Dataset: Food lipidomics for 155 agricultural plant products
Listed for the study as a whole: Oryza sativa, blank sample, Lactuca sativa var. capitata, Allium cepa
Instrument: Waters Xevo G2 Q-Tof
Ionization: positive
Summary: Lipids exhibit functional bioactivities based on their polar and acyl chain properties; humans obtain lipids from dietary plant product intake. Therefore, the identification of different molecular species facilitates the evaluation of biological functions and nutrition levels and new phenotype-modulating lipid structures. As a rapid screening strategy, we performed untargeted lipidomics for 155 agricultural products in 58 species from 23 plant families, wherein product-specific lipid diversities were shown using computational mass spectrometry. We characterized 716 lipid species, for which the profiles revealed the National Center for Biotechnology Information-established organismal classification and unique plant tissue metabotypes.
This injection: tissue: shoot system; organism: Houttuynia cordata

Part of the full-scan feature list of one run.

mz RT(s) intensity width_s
798.566 192 9.4e2 10
574.436 192 6.6e2 4
782.541 192 5.8e2 5
575.423 192 4.5e2 8
560.416 194 2.4e3 5
659.551 194 8.8e2 4
566.388 194 5.6e2 15
429.374 195 2.4e3 5
617.438 195 1.4e3 7
447.349 195 1.2e3 7
784.540 195 9.7e2 7
787.571 195 7.5e2 6
427.353 195 6.6e2 11
519.400 195 3.8e2 6
774.527 195 3.3e2 6
480.402 196 1.5e3 6
170.129 196 9.8e2 20
430.358 196 7.1e2 17
804.512 196 4.2e2 11
691.509 196 3.9e2 12
582.413 196 3.6e2 8
814.539 196 3.4e2 10
597.407 197 1.2e3 9
589.456 197 8.7e2 7
169.131 197 7.6e2 7
495.410 197 6.1e2 6
804.545 197 5.8e2 6
774.570 197 4.0e2 13
323.294 198 2.1e3 9
149.932 198 1.2e3 20
784.526 199 1.2e3 3
772.552 201 1.0e3 11
664.515 201 6.9e2 15
813.596 201 3.1e2 13
818.565 202 1.4e3 13
547.437 202 6.3e2 19
790.566 202 3.3e2 20
840.552 204 1.2e3 9
335.296 204 8.2e2 13
596.440 204 4.9e2 13
354.338 206 1.5e3 9
798.563 206 9.3e2 15
529.422 208 8.2e2 15
688.512 210 1.6e3 8
806.547 210 8.3e2 21
549.433 210 6.4e2 30
793.575 212 1.5e3 6
664.525 212 1.4e3 19
396.379 214 2.2e3 13
190.957 214 8.4e2 39
674.499 214 7.6e2 8
801.584 214 6.9e2 16
783.543 216 5.3e2 21
826.600 216 4.8e2 13
421.325 216 3.4e2 19
589.473 218 9.4e2 8
800.566 218 4.1e2 19
632.527 225 1.5e3 17
759.529 227 2.2e3 11
489.355 227 1.6e3 15
617.489 227 1.1e3 11
692.557 227 5.2e2 15
702.510 232 1.8e3 17
188.961 232 3.6e2 21
809.578 234 2.0e3 17
431.376 234 1.5e3 13
790.558 234 1.4e3 9
773.530 234 7.8e2 13
322.265 236 2.2e3 13
1535.108 238 2.4e3 13
757.399 238 2.2e3 9
1482.075 238 1.5e3 15
184.075 238 1.1e3 37
1560.102 240 1.9e3 19
603.523 242 1.8e3 17
235.170 242 1.3e3 35
602.514 242 1.1e3 15
541.457 245 7.5e2 13
733.553 247 2.3e3 9
792.573 247 2.1e3 11
622.539 247 1.6e3 15
421.367 247 8.8e2 15
391.281 247 7.4e2 20
190.959 247 7.2e2 33
728.531 249 1.9e3 24
904.566 249 1.6e3 15
669.566 249 1.2e3 24
576.503 251 2.3e3 7
812.590 251 2.0e3 13
594.507 253 2.4e3 15
155.145 253 2.3e3 13
779.530 257 1.8e3 15
688.489 257 1.6e3 30
394.375 257 1.4e3 10
561.486 260 2.4e3 11
380.323 260 2.3e3 17
551.421 260 1.9e3 17
595.525 260 1.9e3 9
712.480 260 9.1e2 11
611.526 260 6.8e2 11
